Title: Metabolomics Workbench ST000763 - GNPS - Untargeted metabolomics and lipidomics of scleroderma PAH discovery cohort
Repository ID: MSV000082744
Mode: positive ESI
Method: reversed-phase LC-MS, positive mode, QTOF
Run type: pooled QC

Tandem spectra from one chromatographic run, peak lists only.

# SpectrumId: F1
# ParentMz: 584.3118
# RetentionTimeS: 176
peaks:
- 107.0476   89
- 159.0791   290
- 175.0141   152
- 231.0800   175
- 373.1024   999
- 416.3573   117
- 483.1904   126
- 495.4178   64
- 497.2604   192
- 539.2454   911
- 539.2645   434
- 567.4777   513
//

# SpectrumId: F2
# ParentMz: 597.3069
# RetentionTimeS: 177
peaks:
- 59.0644   95
- 280.2311   44
- 281.2542   144
- 299.2672   69
- 317.2715   182
- 319.2162   94
- 403.1985   265
- 403.2199   212
- 455.1357   784
- 455.1577   85
- 537.2512   61
- 537.2731   61
- 537.2889   258
- 537.3101   61
- 544.4857   62
- 561.4898   454
- 562.4948   559
- 579.4339   95
- 579.4987   366
- 580.4975   191
- 597.3046   999
//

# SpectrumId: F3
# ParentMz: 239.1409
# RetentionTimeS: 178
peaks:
- 127.0463   125
- 163.0724   428
- 180.9773   66
- 197.0878   243
- 239.1384   999
//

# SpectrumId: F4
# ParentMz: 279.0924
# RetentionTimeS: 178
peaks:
- 54.9891   53
- 98.9761   999
- 149.0247   326
- 158.9968   548
- 159.0328   352
- 171.0327   53
- 173.0500   89
- 183.0327   55
- 201.0456   463
- 219.0245   60
- 219.0511   182
- 219.0906   166
- 279.0895   832
//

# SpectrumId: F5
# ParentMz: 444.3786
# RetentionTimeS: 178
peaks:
- 59.0627   270
- 102.1278   33
- 315.1803   138
- 323.9641   47
- 371.1780   48
- 381.3629   76
- 399.2465   39
- 409.3650   26
- 427.3243   13
- 444.3788   999
//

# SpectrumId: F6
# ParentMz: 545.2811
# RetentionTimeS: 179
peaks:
- 183.0421   145
- 229.0012   337
- 379.1055   126
- 435.1683   999
- 545.2764   308
//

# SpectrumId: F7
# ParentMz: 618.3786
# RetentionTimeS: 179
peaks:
- 88.1131   412
- 161.1321   22
- 531.2703   54
- 573.3098   34
- 618.3754   999
//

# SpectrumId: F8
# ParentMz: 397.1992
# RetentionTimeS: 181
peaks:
- 119.0853   999
- 263.1353   98
- 338.9711   499
//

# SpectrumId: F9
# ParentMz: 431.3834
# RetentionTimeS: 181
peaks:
- 81.0707   60
- 83.0869   13
- 88.1077   62
- 145.1069   71
- 167.0690   57
- 181.1608   60
- 193.1578   20
- 228.1960   89
- 244.1886   138
- 348.1802   82
- 413.3445   60
- 431.3868   999
//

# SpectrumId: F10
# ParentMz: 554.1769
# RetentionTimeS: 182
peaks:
- 207.0404   99
- 223.0672   342
- 267.0020   176
- 281.0525   280
- 341.0275   45
- 355.0707   862
- 371.1005   999
- 419.1656   50
- 420.1752   74
- 519.1434   55
- 537.4344   75
//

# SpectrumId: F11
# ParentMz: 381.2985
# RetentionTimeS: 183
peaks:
- 84.0798   13
- 95.0911   21
- 172.9410   9
- 214.9921   62
- 260.9579   119
- 296.1581   24
- 323.2188   38
- 381.2946   999
//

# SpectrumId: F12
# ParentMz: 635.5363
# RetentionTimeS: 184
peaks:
- 59.0631   124
- 329.2427   78
- 333.1701   18
- 337.2094   54
- 355.2191   320
- 617.4584   16
- 635.5315   999
//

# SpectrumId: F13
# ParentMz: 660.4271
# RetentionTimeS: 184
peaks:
- 88.1129   180
- 104.1100   9
- 483.3680   12
- 496.2010   16
- 496.2387   8
- 541.2916   16
- 573.3217   29
- 597.4482   13
- 600.3505   39
- 600.3721   21
- 601.3529   13
- 625.4506   13
- 643.4872   31
- 660.4219   999
//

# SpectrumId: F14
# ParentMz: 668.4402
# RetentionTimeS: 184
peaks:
- 59.0637   105
- 88.1141   30
- 100.1196   9
- 237.1805   15
- 309.2043   127
- 310.2080   69
- 323.2296   93
- 324.2340   176
- 435.3029   10
- 484.1751   31
- 503.2891   32
- 507.1897   21
- 564.2585   11
- 608.2168   23
- 608.2620   58
- 608.4866   35
- 608.5301   105
- 651.3036   60
- 651.3322   56
- 668.4374   999
//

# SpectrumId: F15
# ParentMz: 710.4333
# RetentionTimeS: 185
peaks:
- 74.0951   6
- 118.1202   6
- 124.9984   8
- 138.1061   6
- 184.0753   138
- 277.2169   6
- 426.1710   15
- 527.3851   32
- 625.4418   9
- 637.3117   22
- 650.1315   9
- 650.3876   40
- 650.4698   18
- 693.3523   102
- 693.3788   47
- 710.4351   999
//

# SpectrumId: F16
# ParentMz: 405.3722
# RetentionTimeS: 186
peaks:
- 81.0702   56
- 84.0822   77
- 95.0874   82
- 109.1103   131
- 151.1469   77
- 179.1401   56
- 321.2793   75
- 322.2197   225
- 323.2251   999
- 327.2750   76
- 327.2923   113
- 345.2665   78
- 347.2205   156
- 370.3005   40
//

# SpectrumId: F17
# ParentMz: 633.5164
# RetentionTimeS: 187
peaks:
- 59.0627   565
- 289.1513   371
- 319.2170   487
- 353.1897   987
- 353.2076   563
- 353.2614   307
- 367.2797   209
- 461.3009   234
- 597.4400   999
- 615.4579   270
- 615.4841   405
- 616.1636   135
//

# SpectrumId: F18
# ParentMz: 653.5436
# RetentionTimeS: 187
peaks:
- 59.0632   40
- 59.0718   17
- 219.1697   191
- 308.2501   39
- 309.2098   39
- 309.2557   66
- 367.2919   14
- 369.2847   172
- 373.1797   14
- 401.2967   60
- 593.3091   18
- 593.4982   18
- 618.4974   74
- 636.3149   75
- 653.5483   999
//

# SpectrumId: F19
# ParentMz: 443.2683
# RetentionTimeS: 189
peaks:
- 309.2099   454
- 323.2273   999
- 383.2451   185
- 383.2835   72
- 443.2637   713
//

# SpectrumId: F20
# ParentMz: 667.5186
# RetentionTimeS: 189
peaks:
- 309.2097   247
- 323.2267   155
- 383.2438   46
- 607.4951   125
- 649.5081   13
- 667.5168   999
//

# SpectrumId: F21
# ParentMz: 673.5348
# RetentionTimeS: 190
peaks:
- 329.2432   999
- 367.2816   161
- 389.2617   50
- 673.5334   594
//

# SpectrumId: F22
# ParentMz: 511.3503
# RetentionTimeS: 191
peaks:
- 59.0629   199
- 184.0739   85
- 327.2851   13
- 331.2078   27
- 415.2715   30
- 451.2493   16
- 453.3134   35
- 511.3525   999
//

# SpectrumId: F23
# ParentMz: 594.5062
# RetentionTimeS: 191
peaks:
- 279.2271   61
- 405.3712   139
- 477.3870   52
- 523.4499   100
- 541.4604   129
- 559.4711   999
- 577.4795   678
- 594.5065   186
//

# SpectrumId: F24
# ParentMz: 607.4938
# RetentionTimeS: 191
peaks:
- 165.0886   45
- 323.2262   999
- 431.3798   62
- 431.3957   73
- 607.4984   690
//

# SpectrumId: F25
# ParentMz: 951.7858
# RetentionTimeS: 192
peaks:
- 309.2059   50
- 323.2262   53
- 607.4982   92
- 667.5155   999
- 891.7607   57
- 951.7833   373
//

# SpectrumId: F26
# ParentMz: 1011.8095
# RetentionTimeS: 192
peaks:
- 309.2064   80
- 653.5062   66
- 667.5161   999
- 727.5229   75
- 727.5524   93
- 951.7083   101
- 1011.8139   937
//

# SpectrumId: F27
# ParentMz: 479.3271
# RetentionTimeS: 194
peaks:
- 59.0633   276
- 88.1141   238
- 89.1166   58
- 309.2194   26
- 323.2315   43
- 413.2658   20
- 419.2007   15
- 419.2244   29
- 441.2090   23
- 443.3007   32
- 443.3491   23
- 479.3255   999
//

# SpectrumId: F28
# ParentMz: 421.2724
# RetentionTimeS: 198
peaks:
- 112.9996   260
- 143.1514   47
- 169.0250   808
- 257.0037   141
- 325.0473   71
- 363.2042   37
- 421.2708   999
//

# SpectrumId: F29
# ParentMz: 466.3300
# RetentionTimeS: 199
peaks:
- 74.0955   19
- 209.0287   45
- 224.0633   30
- 225.0764   30
- 405.2349   54
- 406.2337   202
- 421.2780   123
- 431.0771   125
- 449.0920   42
- 449.1122   42
- 449.1310   224
- 466.3281   999
//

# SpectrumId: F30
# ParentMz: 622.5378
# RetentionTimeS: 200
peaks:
- 88.1141   17
- 100.1143   16
- 102.1293   15
- 184.0832   19
- 232.1329   13
- 279.2353   92
- 391.2733   14
- 405.3642   25
- 413.2695   18
- 419.3935   29
- 429.3824   15
- 523.4434   21
- 541.4595   25
- 541.4808   13
- 559.4737   167
- 562.3847   21
- 569.4912   13
- 577.4894   199
- 587.4962   86
- 604.4301   18
- 605.4305   15
- 622.5292   999
//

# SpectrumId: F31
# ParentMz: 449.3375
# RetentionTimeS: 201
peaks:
- 59.0628   770
- 389.2405   35
- 449.3380   999
//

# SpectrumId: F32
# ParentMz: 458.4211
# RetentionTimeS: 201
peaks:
- 88.0734   73
- 88.1123   999
- 173.0421   82
- 286.1731   275
- 338.1957   57
- 338.2074   85
- 339.3272   200
- 398.2919   364
- 398.3119   124
- 423.3987   64
- 441.3234   293
- 458.4265   950
//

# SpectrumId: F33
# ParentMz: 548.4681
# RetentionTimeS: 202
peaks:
- 119.0840   267
- 133.0623   77
- 235.1509   45
- 251.2009   100
- 263.1333   92
- 279.2340   113
- 307.1206   42
- 397.1995   220
- 411.1832   70
- 419.3122   45
- 489.2519   77
- 513.4374   70
- 531.2752   999
- 531.4390   345
- 548.4621   354
//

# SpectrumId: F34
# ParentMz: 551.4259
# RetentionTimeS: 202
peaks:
- 113.0988   6
- 299.2179   9
- 417.3651   22
- 431.2397   11
- 439.1379   56
- 439.1636   50
- 491.2005   12
- 491.2443   59
- 491.2915   70
- 497.4467   24
- 515.4429   90
- 515.4669   12
- 516.4538   54
- 533.4527   141
- 533.4740   61
- 534.2659   37
- 534.4355   12
- 551.4216   999
//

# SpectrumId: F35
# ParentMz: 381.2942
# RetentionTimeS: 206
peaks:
- 185.0939   409
- 214.9923   91
- 226.1600   93
- 260.9204   400
- 260.9603   999
- 339.2354   228
//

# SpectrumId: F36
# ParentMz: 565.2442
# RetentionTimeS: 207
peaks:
- 159.0816   114
- 215.1548   89
- 223.0511   361
- 279.1123   354
- 509.1931   999
//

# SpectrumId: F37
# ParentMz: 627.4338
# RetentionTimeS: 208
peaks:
- 59.0642   115
- 97.0758   137
- 413.2606   174
- 413.2785   51
- 567.4019   30
- 627.4297   999
//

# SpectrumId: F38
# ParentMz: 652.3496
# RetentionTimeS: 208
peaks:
- 88.1137   183
- 335.1922   14
- 589.3951   37
- 635.2834   39
- 652.3536   999
//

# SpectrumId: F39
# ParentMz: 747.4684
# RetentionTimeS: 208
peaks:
- 163.1117   62
- 177.0916   78
- 178.0972   67
- 276.1023   62
- 294.1175   46
- 400.1640   48
- 438.2089   62
- 506.1925   324
- 544.2518   52
- 562.2498   236
- 562.2676   103
- 600.3048   133
- 618.3132   999
- 674.3445   53
- 674.3934   255
- 729.5408   50
- 730.4476   248
- 747.4752   494
//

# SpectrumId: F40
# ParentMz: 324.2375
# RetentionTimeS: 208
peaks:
- 69.0730   25
- 83.0878   9
- 95.0895   9
- 109.1027   12
- 112.0770   188
- 113.0577   8
- 123.1155   46
- 139.0156   10
- 146.0631   186
- 179.1195   8
- 179.1829   14
- 181.0609   19
- 181.0742   10
- 186.0940   12
- 201.0477   16
- 223.1092   43
- 279.0933   38
- 279.1544   10
- 282.1492   21
- 282.1798   11
- 282.1899   8
- 324.2356   999
//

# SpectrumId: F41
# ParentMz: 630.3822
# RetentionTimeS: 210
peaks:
- 100.1140   110
- 119.0885   52
- 133.0661   70
- 240.1459   24
- 355.0714   16
- 371.0967   16
- 397.1963   83
- 411.1846   46
- 531.2795   378
- 630.3798   999
//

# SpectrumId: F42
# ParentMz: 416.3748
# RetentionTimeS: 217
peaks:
- 88.1138   999
- 120.0871   84
- 129.0626   58
- 131.0811   58
- 174.1491   437
- 175.0163   344
- 219.1788   189
- 239.2246   118
- 239.2370   118
- 247.1979   80
- 299.1578   88
- 333.2663   186
- 345.3159   95
- 367.3576   98
- 381.3181   149
- 381.3332   249
- 399.2367   102
- 399.2563   676
- 399.3360   153
- 416.3787   961
//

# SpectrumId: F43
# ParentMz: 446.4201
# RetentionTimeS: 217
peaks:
- 109.1027   178
- 165.0956   171
- 231.1738   115
- 383.3498   475
- 428.2957   118
- 428.3631   999
- 429.3845   79
//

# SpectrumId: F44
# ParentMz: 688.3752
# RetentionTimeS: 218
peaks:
- 79.0573   42
- 85.0350   29
- 105.0720   86
- 149.0193   67
- 269.1199   26
- 271.1357   26
- 285.1770   186
- 329.1257   28
- 391.2937   62
- 413.2171   80
- 431.2213   212
- 503.3280   35
- 511.2610   53
- 549.2495   37
- 549.2682   45
- 549.2898   74
- 551.2841   548
- 568.2209   56
- 625.4304   147
- 671.3214   160
- 671.3433   458
- 688.3660   999
//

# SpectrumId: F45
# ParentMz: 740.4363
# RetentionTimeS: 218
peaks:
- 88.1130   999
- 220.1830   76
- 381.3011   89
- 382.2930   45
- 413.2662   209
- 414.2699   170
- 599.2452   279
- 617.3928   47
- 655.2964   131
- 655.3187   377
- 680.2789   45
- 699.2463   668
- 723.3885   77
- 723.4022   51
//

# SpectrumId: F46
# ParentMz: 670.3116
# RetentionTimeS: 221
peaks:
- 541.1569   99
- 597.2197   236
- 653.2792   999
- 670.3077   175
//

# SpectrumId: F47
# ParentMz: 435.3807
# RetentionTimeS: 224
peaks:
- 59.0612   55
- 84.0851   115
- 89.0684   34
- 100.1140   149
- 184.0742   97
- 198.1297   100
- 228.9960   81
- 267.1399   117
- 292.1974   122
- 348.3329   100
- 352.1868   391
- 352.2173   134
- 417.3823   547
- 418.1735   73
- 418.3019   109
- 435.3861   999
//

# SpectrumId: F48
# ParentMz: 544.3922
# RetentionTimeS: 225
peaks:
- 88.1135   107
- 104.1097   68
- 119.0880   73
- 154.0949   41
- 184.0642   45
- 184.0771   72
- 227.0817   260
- 237.0232   77
- 359.1353   63
- 413.2597   113
- 413.2755   34
- 509.3319   188
- 509.3701   151
- 544.3867   999
//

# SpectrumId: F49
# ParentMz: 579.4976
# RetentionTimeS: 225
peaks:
- 279.2295   57
- 419.3585   54
- 433.3665   32
- 447.3920   26
- 467.1374   28
- 523.1896   28
- 525.4672   35
- 543.4727   92
- 561.4865   601
- 562.4876   46
- 579.4935   999
//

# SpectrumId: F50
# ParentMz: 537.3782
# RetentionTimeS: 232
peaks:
- 69.0337   184
- 83.0478   53
- 147.0550   140
- 239.2347   178
- 281.0457   306
- 282.0524   323
- 295.1437   198
- 382.2519   113
- 385.2915   999
- 385.3253   170
- 403.3024   955
- 412.0821   234
- 413.2734   176
- 477.3418   63
- 478.1254   189
- 520.1396   460
//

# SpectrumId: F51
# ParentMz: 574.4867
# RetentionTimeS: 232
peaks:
- 88.1149   62
- 161.1332   65
- 259.2015   42
- 277.2195   100
- 279.2303   167
- 373.3159   40
- 427.3371   58
- 433.3393   45
- 445.3312   66
- 469.3573   61
- 487.3774   69
- 521.4268   40
- 529.2899   43
- 539.4425   290
- 557.4557   999
- 574.4781   874
//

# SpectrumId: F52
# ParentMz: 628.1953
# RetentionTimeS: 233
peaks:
- 207.0313   67
- 223.0640   263
- 266.9996   200
- 281.0524   207
- 297.0819   82
- 341.0189   195
- 355.0699   976
- 371.1029   999
- 429.0908   159
- 445.1213   279
- 593.1541   50
- 611.1679   63
- 628.1949   575
//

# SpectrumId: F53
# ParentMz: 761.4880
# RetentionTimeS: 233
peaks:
- 177.0873   25
- 179.1063   39
- 184.0699   73
- 219.1741   571
- 508.2717   45
- 520.2025   27
- 576.2568   50
- 578.3805   29
- 619.3901   44
- 632.3228   107
- 688.3944   167
- 701.3953   357
- 717.4463   24
- 726.4055   32
- 742.5240   32
- 743.4781   32
- 743.5181   76
- 743.5389   142
- 744.3867   32
- 744.4633   24
- 744.4873   27
- 761.4852   999
//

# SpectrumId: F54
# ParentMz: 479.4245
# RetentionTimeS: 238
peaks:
- 88.1135   999
- 89.1168   261
//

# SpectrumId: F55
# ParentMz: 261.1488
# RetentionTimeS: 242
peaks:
- 98.9761   999
- 99.9822   375
- 139.9996   322
- 141.0052   218
- 141.0362   341
- 143.0585   53
- 159.0349   432
- 159.9899   186
- 160.0390   261
- 184.0930   60
- 200.0261   94
- 201.0335   104
- 220.0595   131
//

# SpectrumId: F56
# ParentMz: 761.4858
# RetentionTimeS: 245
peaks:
- 179.1072   43
- 219.1752   886
- 688.3985   36
- 744.4588   105
- 761.4858   999
//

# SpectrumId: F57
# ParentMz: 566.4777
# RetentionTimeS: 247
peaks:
- 88.1137   105
- 369.3525   999
//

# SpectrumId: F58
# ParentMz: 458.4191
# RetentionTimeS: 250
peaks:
- 88.1150   999
- 165.0799   88
- 286.1740   43
- 397.2898   136
- 398.2863   234
- 398.3023   336
- 399.2418   68
- 405.3735   172
- 441.3661   287
- 441.3854   431
- 458.4215   690
//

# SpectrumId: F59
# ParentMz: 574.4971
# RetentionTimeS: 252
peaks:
- 161.1323   49
- 183.2112   52
- 209.1566   42
- 213.1817   71
- 359.2907   129
- 373.3183   56
- 401.4062   58
- 419.4220   577
- 437.4404   908
- 465.4261   397
- 521.4437   133
- 521.4650   89
- 529.3572   67
- 539.4482   180
- 539.4711   245
- 557.4562   999
//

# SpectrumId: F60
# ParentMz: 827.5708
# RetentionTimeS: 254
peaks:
- 100.1142   64
- 149.0207   11
- 184.0746   38
- 185.0757   8
- 391.2788   33
- 392.2776   31
- 392.2910   23
- 413.2646   27
- 436.3244   11
- 436.3426   62
- 437.1969   27
- 437.3501   120
- 437.4002   8
- 664.3591   35
- 767.3951   8
- 767.4543   166
- 769.4335   8
- 778.4291   45
- 809.5585   12
- 809.5881   23
- 809.6262   12
- 827.5699   999
//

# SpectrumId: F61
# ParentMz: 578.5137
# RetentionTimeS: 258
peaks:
- 525.4630   89
- 543.4774   312
- 561.4854   999
- 578.5081   491
//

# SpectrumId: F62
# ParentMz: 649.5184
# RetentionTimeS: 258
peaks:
- 88.1128   15
- 184.0729   273
- 185.0760   87
- 186.0797   52
- 562.3953   62
- 589.4073   17
- 605.3044   11
- 613.4021   13
- 631.4958   20
- 649.5192   999
//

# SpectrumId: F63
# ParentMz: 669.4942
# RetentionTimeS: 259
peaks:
- 59.0620   18
- 146.9810   9
- 279.0935   17
- 413.2650   11
- 419.2376   8
- 486.4290   126
- 609.3063   14
- 610.4205   194
- 669.4908   999
//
